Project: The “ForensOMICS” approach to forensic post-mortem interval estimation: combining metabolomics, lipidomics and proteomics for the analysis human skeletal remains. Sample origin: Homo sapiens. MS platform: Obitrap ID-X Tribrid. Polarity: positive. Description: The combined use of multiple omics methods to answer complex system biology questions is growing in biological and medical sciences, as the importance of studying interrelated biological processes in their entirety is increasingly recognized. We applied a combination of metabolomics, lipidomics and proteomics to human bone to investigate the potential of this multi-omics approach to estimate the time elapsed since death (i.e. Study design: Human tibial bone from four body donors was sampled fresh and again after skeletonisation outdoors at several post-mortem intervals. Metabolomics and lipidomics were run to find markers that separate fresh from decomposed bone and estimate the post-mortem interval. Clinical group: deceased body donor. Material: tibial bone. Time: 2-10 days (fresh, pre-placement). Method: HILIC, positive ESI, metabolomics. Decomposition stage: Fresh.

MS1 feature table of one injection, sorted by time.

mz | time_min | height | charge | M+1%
626.0617 | 0.10 | 7.4e4 | - | -
173.4607 | 0.12 | 1.8e5 | - | -
597.7495 | 0.22 | 1.1e5 | - | -
688.4329 | 0.22 | 9.5e4 | - | -
866.0955 | 0.22 | 7.3e4 | - | -
666.1292 | 0.22 | 6.3e4 | - | -
683.4983 | 0.22 | 4.8e4 | - | -
173.4594 | 0.28 | 2.1e5 | - | -
923.6351 | 0.28 | 9.4e4 | 1 | 34
217.1042 | 0.28 | 8.7e4 | - | -
261.1301 | 0.28 | 7.9e4 | - | -
626.3954 | 0.28 | 7.8e4 | - | -
494.3178 | 0.28 | 7.5e4 | - | -
612.7588 | 0.28 | 7.5e4 | - | -
946.1500 | 0.28 | 6.9e4 | - | -
789.6100 | 0.28 | 6.5e4 | - | -
655.4123 | 0.28 | 6.4e4 | - | -
622.3937 | 0.28 | 6.2e4 | - | -
519.0410 | 0.40 | 9.2e4 | - | -
800.5584 | 0.40 | 7.7e4 | - | -
666.4671 | 0.40 | 7.6e4 | - | -
173.0779 | 0.40 | 6.0e4 | - | -
735.0207 | 0.40 | 5.0e4 | - | -
173.4632 | 0.47 | 5.5e4 | - | -
607.7623 | 0.55 | 8.1e4 | - | -
173.4622 | 0.56 | 2.4e5 | - | -
636.4438 | 0.56 | 9.7e4 | - | -
538.3434 | 0.56 | 7.9e4 | - | -
524.7073 | 0.57 | 8.0e4 | 3 | 53
644.4072 | 0.57 | 6.2e4 | - | -
519.3751 | 0.58 | 7.0e4 | - | -
173.4593 | 0.60 | 1.3e5 | - | -
553.0192 | 0.60 | 6.4e4 | - | -
139.1225 | 0.75 | 5.7e4 | - | -
416.2850 | 0.76 | 6.3e4 | - | -
582.5917 | 0.78 | 5.6e4 | - | -
708.5098 | 0.79 | 1.6e5 | 1 | 51
460.3112 | 0.79 | 5.9e4 | - | -
328.2321 | 0.80 | 1.0e5 | - | -
372.2590 | 0.80 | 9.8e4 | - | -
284.2059 | 0.80 | 8.5e4 | - | -
629.4693 | 0.80 | 6.5e4 | 2 | 76
240.1798 | 0.80 | 4.8e4 | - | -
173.4623 | 0.81 | 1.4e5 | - | -
673.4951 | 0.81 | 5.4e4 | - | -
718.0232 | 0.84 | 5.0e4 | - | -
863.5344 | 0.88 | 7.7e4 | 1 | 29
644.4074 | 0.88 | 5.1e4 | - | -
422.3835 | 0.88 | 4.9e4 | - | -
173.4607 | 0.95 | 1.7e5 | - | -
173.4607 | 1.04 | 2.1e5 | - | -
611.3862 | 1.08 | 1.0e5 | - | -
597.7496 | 1.09 | 1.1e5 | - | -
636.7786 | 1.09 | 1.1e5 | - | -
616.9580 | 1.09 | 9.1e4 | - | -
554.3920 | 1.09 | 8.5e4 | - | -
577.8666 | 1.09 | 7.6e4 | - | -
519.0409 | 1.09 | 7.5e4 | - | -
666.4204 | 1.09 | 7.1e4 | - | -
423.7763 | 1.09 | 6.0e4 | - | -
538.6783 | 1.09 | 5.3e4 | - | -
820.5078 | 1.09 | 5.2e4 | - | -
672.4084 | 1.09 | 5.1e4 | - | -
651.4542 | 1.10 | 6.1e4 | 3 | 70
625.7272 | 1.11 | 8.3e4 | - | -
612.4246 | 1.11 | 6.7e4 | - | -
443.3398 | 1.11 | 6.0e4 | - | -
665.7946 | 1.11 | 5.5e4 | - | -
613.0939 | 1.11 | 4.8e4 | - | -
593.0870 | 1.14 | 1.1e5 | - | -
666.1294 | 1.14 | 7.2e4 | - | -
583.7430 | 1.14 | 5.0e4 | - | -
173.4613 | 1.26 | 1.7e5 | - | -
552.6849 | 1.26 | 1.3e5 | - | -
523.6681 | 1.26 | 8.9e4 | - | -
646.9684 | 1.26 | 6.0e4 | - | -
626.0616 | 1.28 | 5.2e4 | 3 | 61
668.0725 | 1.51 | 1.8e5 | 1 | 54
651.4541 | 1.51 | 6.2e4 | - | -
489.8149 | 1.51 | 5.1e4 | - | -
305.1562 | 1.51 | 4.9e4 | - | -
508.9931 | 1.55 | 6.7e4 | - | -
942.8089 | 1.59 | 7.8e4 | - | -
758.2197 | 1.60 | 3.7e5 | 1 | 65
792.6034 | 1.60 | 3.1e5 | 1 | 61
736.5410 | 1.60 | 2.4e5 | - | -
912.7620 | 1.60 | 1.7e5 | 1 | 67
886.7469 | 1.60 | 1.5e5 | 1 | 48
834.2371 | 1.60 | 1.2e5 | - | -
907.7751 | 1.60 | 1.1e5 | 1 | 52
981.2755 | 1.60 | 9.1e4 | 1 | 57
792.6680 | 1.60 | 8.9e4 | 1 | 78
750.5193 | 1.60 | 8.7e4 | - | -
944.8236 | 1.60 | 8.5e4 | 1 | 84
908.2545 | 1.60 | 7.3e4 | - | -
948.7836 | 1.60 | 6.7e4 | - | -
684.4905 | 1.60 | 6.7e4 | - | -
132.8681 | 1.60 | 6.1e4 | - | -
132.7566 | 1.60 | 5.6e4 | - | -
149.2132 | 1.60 | 5.5e4 | - | -
860.7303 | 1.60 | 5.1e4 | - | -
888.7622 | 1.61 | 3.6e5 | 1 | 60
832.2377 | 1.61 | 1.6e5 | - | -
833.2392 | 1.61 | 1.3e5 | - | -
930.7727 | 1.61 | 1.3e5 | 1 | 70
709.3783 | 1.61 | 1.1e5 | - | -
766.6523 | 1.61 | 9.3e4 | 1 | 52
707.4915 | 1.61 | 9.0e4 | - | -
904.7569 | 1.61 | 8.6e4 | 1 | 64
607.3901 | 1.61 | 8.1e4 | - | -
907.2565 | 1.61 | 7.4e4 | - | -
940.7922 | 1.61 | 7.0e4 | - | -
699.5923 | 1.61 | 6.7e4 | - | -
980.2756 | 1.61 | 6.6e4 | - | -
612.7593 | 1.61 | 5.9e4 | - | -
855.7397 | 1.62 | 5.9e4 | - | -
764.6371 | 1.62 | 5.0e4 | - | -
701.4071 | 1.63 | 7.3e4 | - | -
891.7809 | 1.64 | 3.2e5 | - | -
472.1073 | 1.64 | 2.6e5 | - | -
594.4927 | 1.64 | 1.9e5 | - | -
932.7875 | 1.64 | 1.8e5 | - | -
550.4664 | 1.64 | 1.7e5 | - | -
864.7606 | 1.64 | 1.4e5 | - | -
587.4415 | 1.64 | 1.4e5 | - | -
536.4510 | 1.64 | 1.4e5 | - | -
737.5437 | 1.64 | 1.4e5 | - | -
644.4902 | 1.64 | 1.2e5 | - | -
598.0842 | 1.64 | 1.2e5 | - | -
936.6442 | 1.64 | 1.1e5 | - | -
862.7461 | 1.64 | 1.0e5 | - | -
906.2569 | 1.64 | 9.1e4 | - | -
934.8005 | 1.64 | 8.8e4 | - | -
840.1251 | 1.64 | 8.6e4 | - | -
475.0983 | 1.64 | 8.1e4 | - | -
672.5012 | 1.64 | 7.8e4 | - | -
764.5706 | 1.64 | 6.7e4 | - | -
448.2377 | 1.65 | 1.7e5 | - | -
577.4457 | 1.65 | 8.3e4 | - | -
425.2142 | 1.66 | 1.6e5 | - | -
310.0406 | 1.66 | 1.5e5 | - | -
922.7801 | 1.66 | 1.3e5 | - | -
881.7558 | 1.66 | 9.8e4 | - | -
706.4933 | 1.66 | 8.8e4 | - | -
770.5966 | 1.67 | 3.8e5 | 1 | 49
918.8069 | 1.67 | 3.4e5 | 1 | 70
814.6226 | 1.67 | 3.3e5 | 1 | 59
682.5448 | 1.67 | 3.2e5 | 1 | 47
586.4370 | 1.67 | 3.1e5 | - | -
770.6338 | 1.67 | 3.0e5 | 1 | 71
533.3485 | 1.67 | 3.0e5 | - | -
726.6076 | 1.67 | 2.9e5 | 1 | 26
638.5188 | 1.67 | 2.8e5 | 1 | 52
329.1586 | 1.67 | 2.7e5 | - | -
520.3536 | 1.67 | 2.6e5 | - | -
844.7366 | 1.67 | 2.6e5 | 1 | 77
698.5402 | 1.67 | 2.6e5 | - | -
308.0428 | 1.67 | 2.5e5 | - | -
580.5133 | 1.67 | 2.4e5 | - | -
475.2963 | 1.67 | 2.4e5 | - | -
654.5145 | 1.67 | 2.4e5 | 1 | 37
814.6598 | 1.67 | 2.3e5 | - | -
478.4457 | 1.67 | 2.3e5 | - | -
675.4645 | 1.67 | 2.3e5 | - | -
419.0362 | 1.67 | 2.2e5 | - | -
473.3173 | 1.67 | 2.1e5 | - | -
892.7900 | 1.67 | 2.0e5 | - | -
888.6957 | 1.67 | 2.0e5 | 1 | 63
610.4878 | 1.67 | 1.9e5 | - | -
566.4611 | 1.67 | 1.9e5 | - | -
518.3683 | 1.67 | 1.8e5 | - | -
858.6865 | 1.67 | 1.8e5 | 1 | 46
477.4139 | 1.67 | 1.8e5 | - | -
859.6516 | 1.67 | 1.8e5 | - | -
818.7209 | 1.67 | 1.7e5 | - | -
536.4874 | 1.67 | 1.6e5 | - | -
522.4354 | 1.67 | 1.6e5 | - | -
624.5037 | 1.67 | 1.5e5 | - | -
682.5805 | 1.67 | 1.5e5 | - | -
565.5652 | 1.67 | 1.5e5 | - | -
831.6584 | 1.67 | 1.5e5 | - | -
371.3153 | 1.67 | 1.4e5 | - | -
906.7717 | 1.67 | 1.4e5 | - | -
580.4772 | 1.67 | 1.4e5 | - | -
902.7138 | 1.67 | 1.3e5 | - | -
668.5309 | 1.67 | 1.3e5 | - | -
491.4293 | 1.67 | 1.3e5 | - | -
638.5541 | 1.67 | 1.2e5 | - | -
519.3719 | 1.67 | 1.2e5 | - | -
743.5700 | 1.67 | 1.2e5 | - | -
422.3472 | 1.67 | 1.2e5 | - | -
559.3937 | 1.67 | 1.1e5 | - | -
464.3940 | 1.67 | 1.1e5 | - | -
506.4407 | 1.67 | 8.5e4 | - | -
508.4205 | 1.67 | 8.4e4 | - | -
371.1009 | 1.67 | 8.0e4 | - | -
492.3228 | 1.68 | 3.3e5 | 1 | 34
389.3623 | 1.68 | 3.3e5 | - | -
279.1584 | 1.68 | 9.7e4 | - | -
172.1150 | 1.68 | 9.6e4 | - | -
